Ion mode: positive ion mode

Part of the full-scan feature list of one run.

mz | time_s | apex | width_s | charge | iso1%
116.967 | 315 | 3.1e1 | 4 | - | -
140.993 | 315 | 1.0e2 | 33 | - | -
139.987 | 315 | 8.1e1 | 59 | - | -
388.162 | 317 | 3.5e1 | 4 | - | -
102.506 | 317 | 3.0e1 | 3 | - | -
297.075 | 317 | 3.0e1 | 3 | - | -
130.064 | 317 | 3.2e1 | 4 | - | -
839.342 | 318 | 2.5e1 | 3 | - | -
163.133 | 318 | 2.4e1 | 4 | - | -
283.007 | 318 | 2.2e1 | 4 | - | -
100.958 | 318 | 3.2e1 | 14 | - | -
382.846 | 318 | 2.6e1 | 3 | - | -
114.958 | 319 | 4.3e1 | 12 | - | -
142.991 | 319 | 3.3e1 | 4 | - | -
384.841 | 319 | 2.6e1 | 9 | - | -
135.970 | 320 | 3.2e1 | 54 | - | -
186.979 | 321 | 6.9e1 | 4 | - | -
302.855 | 321 | 2.3e1 | 11 | - | -
147.935 | 322 | 6.8e1 | 5 | - | -
297.082 | 322 | 3.5e1 | 11 | - | -
156.985 | 322 | 2.4e1 | 4 | - | -
159.063 | 323 | 5.4e1 | 3 | - | -
149.023 | 323 | 4.5e1 | 25 | - | -
142.987 | 324 | 5.2e1 | 10 | - | -
130.966 | 324 | 3.9e1 | 11 | - | -
177.054 | 325 | 4.0e1 | 5 | - | -
658.237 | 325 | 3.3e1 | 3 | - | -
108.515 | 325 | 2.3e1 | 21 | - | -
119.958 | 326 | 3.6e1 | 30 | - | -
153.959 | 326 | 2.3e1 | 6 | - | -
114.956 | 326 | 4.1e1 | 6 | - | -
141.987 | 326 | 3.2e1 | 3 | - | -
126.966 | 326 | 2.5e1 | 7 | - | -
871.333 | 327 | 3.0e1 | 5 | - | -
142.990 | 327 | 5.5e1 | 11 | - | -
100.961 | 327 | 3.6e1 | 6 | - | -
187.922 | 327 | 3.0e1 | 5 | - | -
154.966 | 328 | 8.6e1 | 89 | - | -
139.989 | 328 | 5.7e1 | 5 | - | -
133.930 | 328 | 2.7e1 | 16 | - | -
133.974 | 330 | 6.1e1 | 100 | - | -
130.965 | 330 | 4.1e1 | 30 | - | -
114.961 | 330 | 4.5e1 | 10 | - | -
460.976 | 331 | 3.7e1 | 4 | - | -
381.020 | 331 | 3.8e1 | 3 | - | -
281.048 | 334 | 2.4e1 | 14 | - | -
178.986 | 334 | 4.5e1 | 5 | - | -
383.843 | 335 | 2.7e1 | 4 | - | -
119.956 | 335 | 2.5e1 | 3 | - | -
144.969 | 336 | 2.2e1 | 6 | - | -
182.961 | 337 | 6.1e1 | 44 | - | -
174.956 | 337 | 2.2e1 | 12 | - | -
119.960 | 338 | 3.5e1 | 5 | - | -
100.960 | 338 | 3.2e1 | 6 | - | -
108.962 | 338 | 3.1e1 | 64 | - | -
124.959 | 338 | 2.7e1 | 20 | - | -
223.985 | 338 | 2.2e1 | 14 | - | -
229.136 | 339 | 6.2e1 | 4 | - | -
102.092 | 339 | 2.6e1 | 6 | - | -
141.958 | 339 | 8.4e1 | 29 | - | -
207.157 | 339 | 6.7e1 | 4 | - | -
133.933 | 339 | 2.8e1 | 8 | - | -
185.926 | 339 | 2.4e1 | 8 | - | -
153.960 | 339 | 2.4e1 | 8 | - | -
186.948 | 340 | 3.3e1 | 2 | - | -
119.958 | 342 | 3.2e1 | 12 | - | -
130.968 | 342 | 3.7e1 | 10 | - | -
142.988 | 343 | 4.6e1 | 31 | - | -
809.317 | 344 | 9.4e1 | 3 | - | -
140.995 | 344 | 8.8e1 | 31 | - | -
688.241 | 344 | 8.7e1 | 5 | - | -
126.967 | 345 | 3.0e1 | 19 | - | -
128.952 | 345 | 4.9e1 | 95 | - | -
102.131 | 346 | 2.2e1 | 5 | - | -
140.991 | 347 | 9.8e1 | 9 | - | -
156.986 | 347 | 2.7e1 | 4 | - | -
281.052 | 347 | 2.2e1 | 12 | - | -
171.148 | 347 | 2.8e1 | 5 | - | -
137.964 | 348 | 7.5e1 | 279 | - | -
149.023 | 348 | 3.8e1 | 19 | - | -
141.984 | 348 | 3.0e1 | 6 | - | -
171.145 | 348 | 2.6e1 | 4 | - | -
114.959 | 348 | 4.7e1 | 13 | - | -
128.053 | 349 | 5.6e1 | 3 | - | -
297.951 | 349 | 4.3e1 | 3 | - | -
241.195 | 350 | 8.6e1 | 4 | 2 | 32
300.869 | 350 | 2.3e1 | 6 | - | -
111.519 | 350 | 2.5e1 | 4 | - | -
106.907 | 350 | 2.3e1 | 15 | - | -
297.080 | 352 | 3.5e1 | 11 | - | -
523.134 | 352 | 3.2e1 | 3 | - | -
539.127 | 353 | 3.8e1 | 4 | - | -
156.991 | 353 | 2.4e1 | 9 | - | -
133.931 | 355 | 2.8e1 | 41 | - | -
108.515 | 355 | 2.2e1 | 11 | - | -
186.954 | 356 | 4.7e1 | 5 | - | -
100.957 | 356 | 3.8e1 | 38 | - | -
586.081 | 358 | 6.7e1 | 3 | - | -
112.959 | 358 | 2.2e1 | 8 | - | -
545.056 | 358 | 9.9e1 | 3 | - | -
459.127 | 358 | 7.2e1 | 3 | - | -
488.131 | 358 | 7.2e1 | 3 | - | -
489.131 | 358 | 4.4e1 | 3 | - | -
119.958 | 358 | 3.5e1 | 48 | - | -
546.067 | 358 | 3.2e1 | 3 | - | -
343.112 | 358 | 2.9e1 | 2 | - | -
587.074 | 359 | 2.7e1 | 3 | - | -
458.110 | 359 | 2.5e1 | 4 | - | -
154.964 | 360 | 6.4e1 | 4 | - | -
185.922 | 360 | 2.4e1 | 6 | - | -
102.090 | 361 | 2.2e1 | 28 | - | -
100.960 | 363 | 3.2e1 | 6 | - | -
174.955 | 364 | 2.6e1 | 3 | - | -
297.084 | 364 | 3.3e1 | 10 | - | -
149.022 | 365 | 4.0e1 | 5 | - | -
124.960 | 365 | 3.1e1 | 9 | - | -
391.284 | 366 | 2.3e1 | 5 | - | -
267.896 | 367 | 2.4e1 | 4 | - | -
126.966 | 369 | 2.6e1 | 13 | - | -
114.960 | 369 | 4.4e1 | 12 | - | -
185.925 | 369 | 2.2e1 | 7 | - | -
281.046 | 370 | 2.4e1 | 4 | - | -
108.906 | 370 | 2.4e1 | 16 | - | -
313.899 | 370 | 2.4e1 | 4 | - | -
112.959 | 373 | 2.7e1 | 5 | - | -
100.955 | 373 | 2.6e1 | 4 | - | -
124.961 | 373 | 2.6e1 | 13 | - | -
140.995 | 374 | 7.3e1 | 5 | - | -
142.991 | 374 | 4.1e1 | 9 | - | -
108.911 | 376 | 2.3e1 | 4 | - | -
141.958 | 378 | 7.4e1 | 53 | - | -
102.092 | 378 | 2.6e1 | 20 | - | -
397.040 | 379 | 3.9e1 | 3 | - | -
267.895 | 379 | 2.9e1 | 9 | - | -
106.905 | 379 | 2.7e1 | 6 | - | -
149.023 | 380 | 3.8e1 | 19 | - | -
178.990 | 380 | 6.5e1 | 30 | - | -
157.998 | 380 | 2.5e1 | 5 | - | -
110.975 | 381 | 3.0e1 | 4 | - | -
156.993 | 381 | 2.6e1 | 4 | - | -
297.076 | 381 | 2.8e1 | 2 | - | -
156.988 | 382 | 2.8e1 | 6 | - | -
174.954 | 382 | 2.7e1 | 6 | - | -
269.136 | 382 | 2.4e1 | 5 | - | -
149.932 | 384 | 7.8e1 | 92 | - | -
545.218 | 384 | 9.2e1 | 4 | - | -
601.141 | 385 | 3.1e1 | 3 | - | -
297.079 | 385 | 2.7e1 | 4 | - | -
142.989 | 385 | 5.4e1 | 18 | - | -
133.930 | 386 | 3.7e1 | 8 | - | -
156.991 | 387 | 2.9e1 | 12 | - | -
281.049 | 387 | 2.2e1 | 12 | - | -
135.970 | 387 | 2.6e1 | 19 | - | -
102.129 | 387 | 2.5e1 | 5 | - | -
114.958 | 388 | 4.2e1 | 20 | - | -
116.963 | 389 | 3.4e1 | 6 | - | -
147.934 | 390 | 9.2e1 | 130 | - | -
118.960 | 390 | 2.2e1 | 9 | - | -
124.960 | 391 | 3.1e1 | 16 | - | -
149.933 | 392 | 8.0e1 | 10 | - | -
267.892 | 392 | 2.3e1 | 5 | - | -
313.901 | 392 | 2.2e1 | 5 | - | -
140.995 | 392 | 8.7e1 | 19 | - | -
108.515 | 392 | 2.7e1 | 34 | - | -
174.958 | 392 | 2.6e1 | 11 | - | -
106.909 | 395 | 3.3e1 | 19 | - | -
139.987 | 396 | 7.4e1 | 85 | - | -
135.928 | 396 | 2.6e1 | 27 | - | -
187.925 | 396 | 3.0e1 | 6 | - | -
154.967 | 397 | 8.4e1 | 76 | 1 | 19
297.084 | 397 | 3.5e1 | 6 | - | -
357.128 | 397 | 3.1e1 | 4 | - | -
298.862 | 397 | 2.2e1 | 10 | - | -
663.267 | 398 | 4.3e1 | 4 | - | -
142.991 | 398 | 3.4e1 | 7 | - | -
141.955 | 398 | 6.9e1 | 12 | - | -
182.962 | 398 | 6.2e1 | 38 | 1 | 20
126.967 | 398 | 2.7e1 | 5 | - | -
647.263 | 399 | 5.2e1 | 4 | - | -
391.281 | 399 | 2.3e1 | 15 | - | -
495.218 | 399 | 5.2e1 | 4 | 1 | 35
147.932 | 400 | 7.5e1 | 6 | - | -
206.066 | 400 | 7.0e1 | 3 | - | -
174.956 | 400 | 2.6e1 | 6 | - | -
116.954 | 401 | 2.6e1 | 4 | - | -
130.967 | 401 | 2.7e1 | 14 | - | -
112.961 | 401 | 2.4e1 | 7 | - | -
187.925 | 402 | 2.9e1 | 8 | - | -
142.988 | 402 | 4.4e1 | 6 | - | -
102.092 | 402 | 2.5e1 | 16 | - | -
153.959 | 403 | 2.6e1 | 30 | - | -
135.969 | 403 | 2.8e1 | 12 | - | -
182.960 | 404 | 5.5e1 | 3 | - | -
149.933 | 404 | 8.1e1 | 36 | - | -
100.960 | 406 | 3.7e1 | 9 | - | -
649.280 | 406 | 2.2e1 | 3 | - | -
149.023 | 406 | 4.5e1 | 38 | - | -
119.959 | 406 | 3.8e1 | 7 | - | -
106.906 | 406 | 2.4e1 | 17 | - | -
297.080 | 407 | 2.8e1 | 11 | - | -
